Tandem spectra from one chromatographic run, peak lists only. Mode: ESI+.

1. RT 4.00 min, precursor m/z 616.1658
peak_list = {82.9462: 12, 227.9297: 10, 233.0183: 9, 296.9002: 9, 303.1413: 9, 329.9569: 10, 340.0015: 15, 340.1476: 10, 349.1662: 11, 368.0454: 14, 388.6758: 12, 393.9821: 16, 418.8674: 10, 422.2885: 9, 450.2214: 11, 469.1598: 14, 498.1460: 29, 505.0822: 11, 557.1687: 100, 558.1669: 27, 599.2532: 10, 614.1721: 54}

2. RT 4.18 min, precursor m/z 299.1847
peak_list = {129.0857: 9, 134.9700: 9, 136.9966: 7, 175.1469: 6, 216.1109: 11, 218.8970: 5, 221.1951: 12, 224.8002: 11, 230.8690: 5, 244.2120: 7, 258.9137: 7, 263.2070: 9, 276.8903: 6, 299.1831: 100}

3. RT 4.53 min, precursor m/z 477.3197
peak_list = {252.0164: 12, 261.1475: 8, 289.1815: 10, 290.1739: 9, 299.1982: 11, 307.1917: 11, 325.2224: 10, 361.1523: 15, 377.2262: 8, 377.8065: 10, 378.2314: 11, 379.8039: 9, 393.2393: 9, 395.7906: 9, 397.1736: 11, 398.1801: 9, 401.7603: 9, 418.0549: 11, 418.7348: 14, 426.3156: 12, 459.7370: 9, 477.3234: 100}

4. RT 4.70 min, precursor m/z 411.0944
peak_list = {203.0298: 4, 223.1684: 9, 246.1431: 4, 247.2508: 5, 263.1656: 4, 277.2128: 5, 320.2245: 3, 327.2681: 4, 339.2253: 3, 347.2884: 6, 352.9743: 3, 353.2771: 4, 362.3537: 4, 363.3289: 6, 374.3376: 3, 375.2914: 7, 393.2955: 6, 396.3188: 4, 397.3394: 4, 409.1905: 9, 409.2422: 10, 411.0950: 100}

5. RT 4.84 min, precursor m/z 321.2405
peak_list = {80.9503: 7, 99.0804: 6, 139.0094: 7, 171.0128: 10, 194.9982: 6, 220.9030: 4, 244.8934: 8, 278.1391: 5, 298.0344: 5, 302.1068: 5, 319.2226: 7, 321.2375: 100}

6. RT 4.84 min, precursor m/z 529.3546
peak_list = {111.0431: 11, 142.9365: 12, 196.9877: 11, 234.1411: 10, 245.0521: 13, 246.9754: 10, 265.9653: 14, 289.1842: 17, 297.1006: 10, 299.2473: 10, 307.1929: 34, 308.1945: 40, 322.2867: 10, 341.2945: 10, 377.1408: 11, 383.0287: 10, 403.9819: 10, 452.2171: 13, 471.2138: 11, 477.0835: 10, 480.7534: 11, 529.3508: 100}

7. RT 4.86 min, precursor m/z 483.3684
peak_list = {123.1208: 44, 125.0916: 45, 137.1338: 55, 152.0772: 38, 189.1634: 46, 199.1333: 36, 215.1804: 50, 261.2286: 40, 265.1978: 37, 279.2333: 40, 289.0808: 50, 301.2574: 100, 310.2043: 36, 336.0479: 35, 336.2596: 39, 388.3303: 40, 411.3382: 37, 412.3300: 39, 447.3393: 43, 448.0286: 39, 466.3672: 50, 481.2989: 55}

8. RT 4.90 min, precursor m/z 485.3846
peak_list = {83.0504: 45, 97.1026: 70, 113.0949: 40, 141.1305: 44, 161.1396: 39, 163.1516: 100, 291.2333: 76, 311.2224: 54, 329.2451: 42, 403.3549: 44, 413.3479: 46, 429.3371: 52, 431.3441: 76, 447.3445: 43, 449.3551: 48, 450.3828: 39, 452.1951: 46, 458.8079: 74, 464.3767: 40, 483.0528: 47, 483.2975: 52, 483.3764: 42}

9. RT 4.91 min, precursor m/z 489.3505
peak_list = {81.0715: 10, 163.1505: 11, 173.1317: 7, 190.9613: 7, 193.0332: 7, 221.1614: 10, 243.8835: 7, 253.0276: 9, 287.1988: 7, 315.2908: 8, 357.2619: 8, 363.2488: 11, 409.3070: 7, 419.9724: 7, 427.3435: 8, 449.2565: 7, 451.3560: 7, 467.2257: 8, 471.3553: 7, 486.3406: 17, 487.3429: 100, 489.3528: 87}

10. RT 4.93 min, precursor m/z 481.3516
peak_list = {165.1218: 15, 203.1371: 10, 207.1312: 17, 212.9678: 15, 249.1903: 11, 293.2345: 10, 303.1878: 21, 303.2495: 11, 331.2380: 11, 339.2440: 20, 345.2792: 10, 409.3209: 13, 413.2216: 10, 419.3426: 14, 429.3194: 14, 430.3327: 21, 431.3599: 11, 436.3487: 27, 463.3444: 25, 467.4058: 12, 479.3320: 16, 481.3509: 100}

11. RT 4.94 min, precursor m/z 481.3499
peak_list = {107.0775: 12, 117.0730: 12, 147.1115: 19, 165.0551: 15, 191.1416: 12, 191.1609: 13, 215.1793: 14, 241.1940: 12, 258.0709: 12, 259.2000: 15, 261.2243: 11, 321.2358: 12, 337.2321: 15, 339.2551: 15, 349.2275: 12, 396.2603: 15, 409.3117: 14, 447.3444: 11, 461.3341: 18, 463.3547: 14, 479.3415: 36, 481.3489: 100}

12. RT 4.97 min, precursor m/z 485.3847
peak_list = {81.0673: 57, 123.1187: 47, 192.1822: 51, 229.1209: 57, 263.2331: 51, 281.2500: 65, 292.2722: 61, 299.2598: 81, 300.2595: 55, 307.2008: 66, 315.2679: 100, 347.8989: 49, 371.3297: 49, 387.2097: 53, 419.3448: 53, 429.3453: 77, 431.3535: 85, 449.3635: 50, 466.3561: 49, 467.3289: 61, 468.3729: 76, 483.3666: 51}

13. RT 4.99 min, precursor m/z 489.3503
peak_list = {95.0870: 8, 121.0636: 4, 136.1184: 3, 143.0875: 4, 172.9953: 3, 175.0971: 4, 211.1530: 4, 250.1927: 3, 306.2573: 4, 317.2469: 4, 325.2878: 3, 345.2537: 3, 377.2720: 14, 453.3302: 5, 455.3624: 6, 471.3096: 4, 471.3512: 10, 473.3633: 6, 481.1207: 3, 486.3277: 12, 487.3397: 100, 489.3529: 27}

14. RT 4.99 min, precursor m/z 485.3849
peak_list = {107.0812: 39, 235.1752: 39, 261.2159: 41, 269.2253: 55, 278.2289: 39, 281.2469: 55, 291.2709: 39, 293.2505: 53, 319.2605: 57, 333.2784: 43, 355.3451: 63, 377.2020: 40, 383.2586: 45, 389.3506: 40, 405.3438: 52, 413.3484: 93, 431.3409: 61, 447.2609: 58, 449.3586: 100, 461.0343: 38, 466.3574: 48, 468.3675: 57}

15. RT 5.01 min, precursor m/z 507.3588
peak_list = {125.0968: 5, 142.1320: 7, 163.1104: 5, 171.0987: 5, 233.8681: 5, 269.1028: 5, 277.2143: 8, 281.1206: 5, 300.1588: 5, 339.2478: 25, 352.1498: 7, 359.2907: 6, 361.3208: 6, 456.3689: 5, 460.2439: 5, 469.3672: 7, 473.3604: 5, 489.3485: 7, 491.3756: 5, 504.3264: 6, 505.3472: 49, 507.3647: 100}

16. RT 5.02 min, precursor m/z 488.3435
peak_list = {129.0771: 22, 175.1090: 19, 256.2718: 16, 260.0112: 17, 262.1545: 17, 273.2258: 21, 277.2142: 27, 281.2523: 17, 291.2314: 28, 350.1378: 17, 359.2507: 22, 404.3595: 21, 431.3521: 29, 449.3601: 27, 453.3467: 28, 467.3690: 31, 468.3696: 22, 471.3293: 27, 472.3487: 21, 485.3275: 61, 486.3288: 31, 488.3453: 100}

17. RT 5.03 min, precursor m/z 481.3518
peak_list = {95.0824: 3, 123.1157: 3, 169.0292: 4, 202.8927: 3, 229.0560: 3, 238.1598: 3, 305.2457: 3, 305.8349: 3, 337.2406: 5, 339.2575: 5, 387.3273: 6, 412.3236: 3, 415.3469: 5, 423.3353: 6, 425.3378: 4, 431.3534: 4, 443.3330: 6, 449.3611: 6, 449.4036: 4, 465.3577: 6, 479.3344: 15, 481.3539: 100}

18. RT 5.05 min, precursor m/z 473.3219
peak_list = {95.0876: 7, 145.0999: 7, 195.0928: 7, 197.0626: 6, 197.1323: 7, 229.1210: 8, 253.0311: 8, 284.2386: 7, 305.1147: 7, 315.2321: 9, 361.3013: 7, 411.1781: 10, 411.7631: 7, 430.2328: 8, 431.3139: 8, 437.2718: 8, 439.2778: 7, 440.3550: 7, 453.3163: 8, 471.2713: 8, 471.3020: 13, 473.3249: 100}

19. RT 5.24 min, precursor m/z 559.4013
peak_list = {157.9721: 5, 221.1578: 5, 281.1711: 5, 283.2010: 7, 285.1308: 5, 337.2360: 9, 339.2475: 12, 342.2554: 7, 344.2711: 6, 353.2682: 4, 361.2348: 5, 364.1867: 5, 426.2598: 6, 434.3274: 6, 461.3456: 5, 477.2325: 6, 512.3420: 5, 525.7532: 4, 527.2781: 6, 556.3371: 6, 557.3818: 59, 559.3933: 100}

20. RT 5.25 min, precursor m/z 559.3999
peak_list = {101.0635: 5, 165.0233: 4, 190.9800: 4, 192.9774: 4, 193.1894: 6, 235.1992: 4, 277.1088: 5, 295.2424: 6, 301.1305: 5, 326.1514: 5, 328.7155: 6, 337.2396: 5, 339.1590: 5, 339.2500: 5, 385.1836: 4, 389.3138: 5, 470.4218: 6, 479.2852: 4, 519.2671: 5, 554.4896: 4, 557.3798: 77, 559.3986: 100}

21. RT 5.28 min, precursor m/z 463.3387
peak_list = {179.1779: 14, 183.0989: 29, 189.1686: 15, 209.1139: 36, 233.2334: 15, 246.1638: 17, 259.1984: 27, 275.1892: 15, 276.2054: 20, 293.2200: 15, 293.2458: 25, 295.2231: 19, 307.2664: 15, 383.3359: 14, 401.3383: 30, 412.3336: 17, 413.3372: 18, 429.3438: 18, 430.3481: 14, 449.3658: 40, 461.3294: 58, 463.3429: 100}

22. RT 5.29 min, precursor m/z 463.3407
peak_list = {125.0571: 12, 149.1280: 11, 183.0975: 100, 209.1162: 29, 211.1311: 21, 213.1670: 12, 223.1724: 10, 275.1954: 12, 293.2475: 18, 294.2541: 12, 303.2280: 33, 385.3085: 15, 401.3358: 10, 403.3539: 29, 413.3451: 10, 424.3499: 11, 429.3336: 29, 431.3593: 17, 435.2489: 11, 461.3169: 31, 461.3624: 22, 463.3439: 90}

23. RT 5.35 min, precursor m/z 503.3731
peak_list = {93.0636: 8, 131.0901: 8, 152.1170: 9, 159.1177: 9, 179.1438: 8, 199.0250: 12, 203.0222: 8, 203.1800: 8, 205.0562: 8, 257.2213: 7, 281.1039: 30, 320.9432: 8, 389.3107: 13, 391.2850: 11, 401.3294: 9, 403.2884: 8, 485.4008: 11, 501.2599: 13, 501.3115: 10, 501.3620: 29, 501.3958: 42, 503.3766: 100}

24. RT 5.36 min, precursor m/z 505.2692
peak_list = {95.0848: 11, 127.0766: 11, 135.1135: 15, 185.0140: 12, 225.0404: 18, 233.0884: 33, 241.0391: 13, 279.0913: 13, 281.1059: 61, 282.1035: 11, 283.1084: 15, 343.2738: 14, 369.2668: 11, 467.3153: 11, 469.3962: 11, 486.4033: 13, 502.2159: 13, 502.3991: 14, 503.2677: 22, 503.3684: 100, 503.4013: 59, 505.2672: 37}

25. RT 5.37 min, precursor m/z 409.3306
peak_list = {97.1012: 9, 124.0860: 7, 155.1084: 5, 156.9979: 8, 221.2231: 5, 237.2226: 9, 239.0519: 8, 247.2423: 6, 289.2032: 11, 325.2908: 8, 337.1705: 16, 360.8022: 5, 370.0915: 9, 375.3325: 10, 393.2974: 7, 393.3192: 8, 407.0747: 12, 407.1736: 9, 409.3282: 100}

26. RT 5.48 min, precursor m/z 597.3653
peak_list = {173.0085: 6, 279.2281: 11, 285.1416: 6, 293.2589: 5, 301.0945: 6, 356.1792: 5, 373.1887: 43, 374.1959: 6, 388.2014: 10, 389.1865: 11, 391.1988: 100, 392.1940: 8, 393.1998: 18, 394.2003: 6, 558.4575: 10, 559.4806: 5, 576.4738: 6, 578.3518: 5, 578.5193: 7, 595.3727: 8, 595.4044: 6, 595.5511: 19}

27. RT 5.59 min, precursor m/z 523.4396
peak_list = {129.0549: 50, 147.0750: 41, 157.0986: 19, 162.9086: 27, 167.1074: 21, 207.1777: 29, 223.1667: 22, 271.2080: 18, 279.2299: 30, 348.2941: 18, 405.3761: 24, 467.3866: 26, 469.3969: 31, 485.3895: 20, 489.4324: 21, 503.4117: 100, 505.4223: 71, 506.4339: 47, 520.4051: 19, 521.3672: 29, 521.4216: 66, 523.4386: 34}

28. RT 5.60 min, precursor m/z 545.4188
peak_list = {140.1517: 6, 147.0688: 5, 161.1311: 7, 210.1976: 7, 245.2198: 7, 281.2486: 18, 378.3510: 6, 419.3383: 11, 431.1617: 6, 505.2598: 7, 506.4359: 9, 507.3458: 8, 508.2972: 10, 509.3567: 6, 524.4365: 6, 525.4275: 8, 529.4236: 10, 542.3949: 18, 542.9504: 7, 543.3444: 6, 543.3956: 68, 545.4172: 100}

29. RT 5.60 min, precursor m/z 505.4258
peak_list = {80.9262: 10, 141.0930: 15, 151.1004: 9, 152.9986: 10, 197.1311: 10, 219.0600: 11, 223.1715: 14, 249.2212: 17, 293.2511: 11, 375.1822: 18, 379.2871: 11, 381.1518: 11, 411.7651: 11, 444.9171: 10, 466.3825: 10, 467.3998: 17, 469.3784: 11, 471.4023: 11, 487.4088: 14, 503.3647: 31, 503.4068: 34, 505.4240: 100}

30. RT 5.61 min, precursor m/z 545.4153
peak_list = {85.0649: 6, 143.0724: 7, 179.1812: 6, 193.1544: 6, 197.1539: 7, 237.1886: 7, 263.2281: 6, 278.2136: 7, 279.2273: 6, 281.2488: 10, 300.2617: 7, 301.0312: 6, 301.2766: 8, 403.3467: 7, 437.2216: 6, 506.2683: 8, 506.4331: 8, 507.2932: 6, 529.4226: 7, 542.3912: 12, 543.3993: 58, 545.4190: 100}

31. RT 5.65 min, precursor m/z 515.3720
peak_list = {153.0250: 8, 179.1007: 11, 205.2018: 12, 237.1478: 70, 239.1588: 14, 243.0769: 9, 247.1721: 13, 248.1729: 9, 265.1790: 100, 273.1843: 19, 274.1835: 14, 291.1898: 10, 292.2052: 9, 297.2466: 10, 316.1581: 8, 321.2215: 9, 331.2996: 9, 459.4067: 8, 475.3073: 9, 501.3927: 12, 513.3545: 14, 515.3718: 32}

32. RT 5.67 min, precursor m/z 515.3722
peak_list = {113.0620: 19, 147.0811: 18, 179.1100: 20, 197.1961: 17, 217.1585: 17, 237.1486: 41, 238.1455: 19, 247.1673: 77, 248.1621: 25, 257.2662: 27, 264.9433: 22, 265.1806: 100, 273.1896: 67, 273.2416: 33, 274.1824: 36, 292.2034: 17, 331.3141: 17, 501.4044: 24, 512.4993: 29, 513.3743: 18, 513.5134: 25, 515.3654: 57}

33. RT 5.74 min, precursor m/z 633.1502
peak_list = {223.0617: 6, 224.0728: 5, 279.2312: 3, 287.0110: 7, 291.2040: 4, 297.0927: 3, 320.1199: 3, 335.2097: 4, 337.1646: 5, 353.1574: 8, 356.0726: 6, 357.0641: 5, 371.1038: 6, 373.1016: 6, 428.7633: 3, 523.3088: 3, 559.4481: 3, 619.4265: 3, 630.4760: 3, 631.4066: 8, 631.4565: 7, 633.1539: 100}

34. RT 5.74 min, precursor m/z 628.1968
peak_list = {80.9476: 10, 223.0625: 57, 267.0011: 23, 268.0009: 17, 281.0541: 15, 285.0125: 19, 297.0835: 30, 299.0610: 17, 341.0212: 12, 355.0711: 65, 356.0807: 28, 371.1035: 100, 372.1001: 37, 373.0940: 19, 384.9555: 10, 391.1849: 29, 393.1942: 14, 430.0843: 25, 445.1181: 40, 447.1168: 14, 625.4003: 20, 626.3904: 13}

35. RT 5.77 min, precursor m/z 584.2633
peak_list = {227.1180: 3, 286.1315: 22, 287.1344: 4, 297.1231: 6, 299.1396: 100, 300.1434: 17, 301.1461: 3, 582.2485: 2, 584.2629: 39}

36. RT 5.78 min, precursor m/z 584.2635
peak_list = {227.1180: 2, 286.1316: 21, 287.1362: 5, 297.1228: 3, 299.1398: 100, 300.1435: 18, 582.2487: 2, 584.2635: 34}

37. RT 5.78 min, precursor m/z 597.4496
peak_list = {169.1207: 5, 173.1250: 4, 185.1195: 4, 203.1304: 4, 263.2374: 4, 279.2295: 7, 280.2379: 4, 319.2238: 4, 391.3571: 12, 403.3555: 8, 405.3741: 11, 421.3653: 4, 435.3469: 9, 447.3801: 4, 541.4703: 5, 559.4726: 20, 560.4755: 7, 577.4824: 22, 578.4904: 11, 594.4788: 5, 595.4364: 31, 597.4500: 100}

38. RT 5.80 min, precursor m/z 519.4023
peak_list = {237.1462: 7, 239.1618: 100, 240.1672: 16, 258.1766: 2, 303.2300: 33, 304.2343: 4, 377.2657: 3, 401.3397: 2, 503.4091: 2, 517.3847: 13, 519.4041: 97}

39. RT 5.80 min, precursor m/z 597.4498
peak_list = {139.1111: 3, 203.1265: 3, 245.2229: 3, 263.2384: 5, 279.2350: 7, 316.2021: 3, 318.2119: 4, 391.3613: 9, 405.3721: 6, 417.3369: 4, 421.3777: 3, 435.3478: 15, 541.4595: 4, 559.4744: 20, 560.4747: 7, 561.4788: 5, 577.4852: 21, 578.4896: 4, 579.4957: 4, 594.4742: 10, 595.4333: 46, 597.4476: 100}

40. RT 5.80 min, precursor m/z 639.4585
peak_list = {137.1323: 3, 140.0642: 3, 159.1130: 3, 275.1147: 3, 275.1569: 3, 323.0990: 3, 340.1887: 3, 355.2884: 4, 359.2138: 25, 360.2256: 11, 361.2289: 7, 362.2356: 3, 403.3520: 3, 428.1805: 3, 473.3574: 3, 511.1201: 3, 605.2268: 3, 636.4398: 5, 636.4912: 4, 637.3618: 4, 637.4549: 21, 639.4603: 100}

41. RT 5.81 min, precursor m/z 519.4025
peak_list = {237.1482: 3, 239.1615: 97, 240.1670: 11, 241.1718: 2, 303.2309: 20, 304.2350: 4, 503.4099: 3, 505.4303: 2, 517.3854: 9, 519.4012: 100}

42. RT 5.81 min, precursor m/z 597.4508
peak_list = {97.0990: 4, 175.1480: 4, 185.1193: 4, 203.1290: 6, 277.2188: 7, 279.2282: 8, 318.2134: 4, 375.3614: 5, 391.3586: 12, 392.3610: 4, 405.3700: 8, 435.3504: 8, 463.3774: 4, 559.4750: 21, 560.4657: 5, 561.4877: 4, 577.4869: 32, 578.4880: 10, 579.4907: 5, 594.4791: 11, 595.4324: 42, 597.4506: 100}

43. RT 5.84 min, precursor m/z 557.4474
peak_list = {149.0979: 43, 173.1315: 59, 177.1603: 49, 198.2384: 46, 217.1936: 72, 243.0531: 48, 257.2315: 59, 259.2454: 51, 279.2309: 100, 280.2283: 54, 325.2500: 63, 363.3260: 51, 369.3225: 43, 417.3718: 48, 463.3660: 55, 473.3696: 44, 521.3754: 52, 521.4601: 43, 539.3644: 62, 554.8633: 61, 555.3597: 43, 555.8683: 44}

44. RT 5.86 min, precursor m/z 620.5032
peak_list = {311.9464: 2, 337.2355: 18, 338.2390: 4, 339.2515: 18, 340.2472: 2, 477.9926: 2, 539.9980: 8, 558.0161: 3, 561.3386: 2, 617.4753: 100, 618.4790: 42}

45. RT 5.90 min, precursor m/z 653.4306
peak_list = {80.9497: 11, 147.0522: 12, 231.0594: 12, 236.1287: 11, 250.1552: 12, 281.1015: 12, 312.1246: 13, 335.1122: 13, 371.1756: 40, 373.1647: 24, 391.1940: 100, 392.2019: 52, 393.1875: 13, 410.3209: 11, 439.1109: 12, 461.8030: 13, 570.5043: 12, 610.8603: 12, 621.4440: 12, 625.4599: 10, 651.3930: 39, 653.4263: 45}

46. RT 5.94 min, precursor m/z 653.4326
peak_list = {171.0312: 7, 275.0788: 8, 305.1077: 9, 353.1481: 9, 371.1801: 37, 373.1894: 44, 374.1859: 17, 375.1777: 11, 377.1852: 8, 391.1970: 100, 392.2043: 33, 393.1913: 38, 394.2072: 12, 395.1976: 11, 443.0042: 8, 609.3801: 8, 616.3934: 11, 619.4205: 11, 650.4110: 7, 650.5010: 16, 651.4097: 43, 651.4554: 11}

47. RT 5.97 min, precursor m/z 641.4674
peak_list = {217.0356: 9, 241.1232: 14, 269.0618: 10, 311.2981: 10, 345.2403: 17, 347.1178: 9, 359.2142: 19, 360.2271: 13, 361.2335: 89, 369.0765: 10, 425.1242: 11, 463.3002: 9, 534.2889: 8, 597.3888: 9, 601.6107: 12, 603.2952: 11, 618.3748: 9, 630.2291: 9, 638.3199: 14, 638.4396: 11, 639.4534: 48, 641.4644: 100}

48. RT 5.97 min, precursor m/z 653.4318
peak_list = {188.0081: 7, 188.0319: 7, 202.9903: 7, 256.1330: 7, 284.1122: 6, 284.9576: 9, 320.1583: 8, 331.1994: 7, 371.1781: 35, 373.1938: 26, 374.1883: 16, 375.1895: 8, 376.1848: 9, 384.3251: 7, 389.1863: 22, 391.2005: 100, 392.2054: 27, 393.1977: 28, 436.8691: 9, 650.4482: 9, 651.4117: 19, 653.4329: 13}

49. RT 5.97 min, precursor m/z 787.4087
peak_list = {184.0741: 37, 337.2323: 8, 339.2472: 7, 453.7370: 4, 472.8704: 4, 477.4163: 4, 581.0031: 3, 610.8255: 4, 615.4719: 3, 617.4658: 28, 618.4761: 13, 619.4916: 100, 620.4950: 24, 621.4877: 6, 622.5043: 6, 623.4843: 4, 671.3360: 4, 688.9026: 4, 784.5847: 17, 785.2108: 3, 785.5838: 7, 785.6262: 6}

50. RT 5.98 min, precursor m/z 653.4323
peak_list = {80.9472: 5, 111.1173: 5, 170.9955: 5, 190.8939: 6, 282.2493: 5, 317.2762: 11, 334.9881: 5, 371.1757: 21, 373.1884: 9, 374.1740: 8, 388.1981: 6, 389.1861: 10, 391.2008: 100, 392.2052: 21, 393.1966: 43, 395.2037: 8, 407.2062: 5, 539.3592: 6, 619.4062: 5, 621.4509: 7, 651.4230: 14, 653.4279: 51}

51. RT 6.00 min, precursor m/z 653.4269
peak_list = {169.0511: 8, 175.0042: 11, 187.0358: 8, 201.0217: 10, 259.2450: 11, 273.0911: 8, 335.1204: 8, 355.1753: 8, 371.1695: 21, 373.1867: 34, 375.1837: 8, 389.1746: 8, 389.2058: 9, 391.1952: 100, 392.2015: 33, 393.1952: 28, 394.1936: 19, 457.3119: 8, 621.4611: 16, 651.4069: 9, 651.4333: 8, 653.4322: 31}

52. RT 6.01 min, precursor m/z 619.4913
peak_list = {295.2450: 1, 319.2215: 1, 321.2469: 2, 329.9607: 1, 337.2367: 4, 338.2363: 1, 339.2519: 17, 340.2555: 4, 341.2082: 3, 341.2562: 2, 345.7652: 1, 371.9712: 1, 393.9748: 2, 413.9827: 1, 475.9966: 1, 477.9940: 2, 540.0000: 3, 558.0202: 1, 616.4648: 8, 616.5745: 1, 617.4763: 38, 619.4906: 100}

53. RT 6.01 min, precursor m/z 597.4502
peak_list = {171.1039: 13, 175.1505: 9, 185.1186: 9, 189.1115: 10, 193.1551: 8, 279.2310: 40, 280.2400: 10, 281.2493: 12, 297.2485: 18, 301.2139: 24, 302.2180: 9, 319.2271: 66, 320.2292: 10, 559.4626: 8, 561.4865: 17, 577.4869: 14, 579.5120: 19, 580.4960: 10, 594.4706: 13, 595.3916: 15, 595.4274: 16, 597.4495: 100}

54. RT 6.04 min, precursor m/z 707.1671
peak_list = {184.8875: 4, 223.0637: 5, 252.1300: 2, 281.0240: 3, 341.2067: 2, 356.0615: 3, 357.0747: 6, 372.1043: 4, 374.0845: 3, 404.9699: 3, 407.3165: 3, 431.0890: 4, 445.1231: 3, 447.1129: 4, 497.3798: 3, 541.1975: 3, 617.4151: 2, 641.4548: 3, 659.0195: 3, 662.5923: 2, 705.5487: 3, 707.1711: 100}

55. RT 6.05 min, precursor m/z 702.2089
peak_list = {223.0679: 47, 224.0641: 21, 225.0452: 28, 281.0484: 26, 297.0863: 22, 299.0593: 27, 341.0212: 64, 355.0700: 100, 356.0670: 35, 357.0616: 22, 359.0238: 17, 371.1019: 97, 372.1028: 50, 373.0972: 22, 403.1459: 18, 429.1010: 30, 430.0790: 19, 431.0915: 25, 445.1289: 23, 446.1199: 41, 447.1248: 22, 577.5609: 17}

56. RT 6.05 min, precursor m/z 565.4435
peak_list = {81.0685: 12, 271.1732: 12, 277.2113: 12, 282.2861: 17, 287.1811: 12, 293.2457: 11, 309.3253: 19, 327.3382: 15, 339.2586: 23, 343.2170: 32, 406.3782: 12, 429.1902: 12, 447.3705: 11, 545.4927: 19, 546.4476: 18, 548.4471: 15, 549.4651: 34, 550.4365: 15, 562.3896: 16, 563.3727: 21, 563.4910: 20, 565.4476: 100}

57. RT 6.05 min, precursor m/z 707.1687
peak_list = {167.0575: 2, 297.0873: 4, 298.0876: 4, 345.8943: 2, 353.1855: 2, 355.0756: 4, 357.0698: 2, 359.0355: 3, 371.1021: 3, 372.1077: 3, 373.0881: 4, 374.0964: 3, 431.0943: 3, 437.2215: 2, 447.1271: 4, 448.1183: 2, 449.1220: 2, 589.3743: 2, 643.4470: 2, 704.4880: 4, 705.5408: 2, 707.1697: 100}

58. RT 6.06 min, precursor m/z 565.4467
peak_list = {99.0837: 11, 135.1150: 14, 179.1423: 11, 221.1180: 12, 227.8303: 12, 257.1970: 11, 281.2424: 11, 281.3105: 10, 282.2517: 15, 284.8100: 12, 285.1468: 12, 299.3139: 18, 311.2227: 11, 339.2522: 19, 452.8155: 11, 480.8981: 12, 527.4799: 12, 545.4855: 36, 550.4714: 12, 562.5161: 22, 563.4954: 11, 565.4416: 100}

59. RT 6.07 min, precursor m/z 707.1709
peak_list = {190.9062: 4, 200.9569: 3, 209.0458: 3, 259.0579: 3, 268.0234: 3, 287.0158: 3, 298.0688: 4, 300.0599: 3, 355.0739: 7, 356.0698: 4, 370.8861: 4, 374.0969: 4, 429.0914: 5, 535.3356: 6, 595.4467: 4, 607.3940: 3, 621.5033: 4, 626.9445: 4, 638.6950: 3, 650.3320: 3, 673.3860: 3, 707.1667: 100}

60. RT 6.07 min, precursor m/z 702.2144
peak_list = {156.1380: 24, 208.0361: 22, 223.0609: 76, 281.0500: 56, 299.0606: 39, 300.0574: 49, 355.0698: 54, 359.0284: 47, 360.0223: 23, 371.1087: 57, 372.1074: 50, 373.0958: 49, 429.0836: 66, 430.0929: 36, 445.1235: 100, 446.1200: 25, 447.1291: 22, 533.4498: 22, 537.3401: 28, 605.3759: 22, 641.4713: 23, 664.4455: 31}

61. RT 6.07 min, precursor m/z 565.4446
peak_list = {109.0982: 7, 132.9845: 7, 154.9161: 9, 175.1441: 10, 202.0758: 7, 218.8934: 8, 222.1977: 7, 281.3010: 8, 304.2461: 8, 310.3203: 7, 311.2127: 8, 319.2242: 12, 339.2595: 12, 362.3077: 8, 437.1909: 8, 469.8459: 8, 528.4871: 15, 562.5349: 11, 563.4003: 11, 563.4338: 11, 563.4874: 10, 565.4396: 100}

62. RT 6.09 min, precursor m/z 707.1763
peak_list = {158.9906: 7, 194.1177: 6, 223.0473: 5, 296.9402: 6, 325.7917: 6, 336.1371: 5, 337.1671: 7, 342.7652: 6, 353.2295: 9, 355.0763: 10, 357.0750: 8, 359.0589: 5, 371.1048: 7, 372.1048: 11, 447.7215: 6, 448.1089: 5, 608.3985: 8, 647.3893: 5, 653.3096: 6, 705.3068: 7, 705.4227: 5, 707.1674: 100}

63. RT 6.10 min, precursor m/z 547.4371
peak_list = {158.9585: 30, 173.1302: 46, 190.8974: 83, 209.9136: 43, 265.2935: 31, 273.1830: 57, 280.1218: 30, 282.2718: 37, 295.2257: 69, 299.2970: 70, 405.2884: 74, 407.3176: 33, 418.3321: 33, 455.1347: 29, 487.4509: 33, 497.4368: 41, 501.5554: 28, 531.4402: 35, 533.4561: 90, 544.4136: 39, 545.4070: 44, 547.4346: 100}

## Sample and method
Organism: Homo sapiens
Mass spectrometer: maXis
Preparation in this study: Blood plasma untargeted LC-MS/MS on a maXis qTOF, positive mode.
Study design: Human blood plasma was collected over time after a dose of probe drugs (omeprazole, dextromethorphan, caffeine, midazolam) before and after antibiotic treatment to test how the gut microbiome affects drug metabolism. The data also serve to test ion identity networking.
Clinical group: before antibiotics
Method: LC-MS/MS positive mode maXis
Time: 360 min after dosing
Material: blood plasma
Treatment: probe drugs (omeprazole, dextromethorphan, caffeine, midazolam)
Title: INN - Drug Metabolism Blood
MassIVE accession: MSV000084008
